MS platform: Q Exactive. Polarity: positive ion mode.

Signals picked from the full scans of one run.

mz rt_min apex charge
838.558 1.44 7.3e5 1
836.543 1.44 6.7e5 1
902.574 1.44 6.5e5 1
902.393 1.46 2.4e6 1
904.589 1.46 2.1e6 1
84.508 1.46 1.6e6 -
885.366 1.46 1.6e6 1
790.560 1.46 1.6e6 1
869.371 1.46 9.5e5 1
627.533 1.46 9.2e5 1
886.402 1.46 6.4e5 1
762.527 1.46 5.3e5 1
834.599 1.49 5.7e6 1
794.603 1.49 5.1e6 1
768.551 1.49 3.7e6 1
752.556 1.49 2.2e6 1
858.598 1.49 1.7e6 1
724.526 1.49 1.6e6 1
860.613 1.49 1.2e6 1
90.066 1.49 9.3e5 -
775.639 1.49 9.1e5 1
794.567 1.49 8.0e5 1
750.538 1.49 7.6e5 1
821.623 1.49 6.0e5 -
818.604 1.49 5.9e5 1
740.521 1.49 5.7e5 1
786.599 1.51 4.4e7 1
810.598 1.51 2.1e7 1
788.613 1.51 1.9e7 1
808.583 1.51 1.8e7 1
782.568 1.51 1.3e7 1
784.583 1.51 1.1e7 1
832.584 1.51 6.2e6 1
796.619 1.51 5.3e6 1
718.573 1.51 5.2e6 1
768.588 1.51 5.0e6 1
806.568 1.51 4.9e6 1
836.613 1.51 4.1e6 1
746.568 1.51 3.3e6 1
814.630 1.51 3.0e6 1
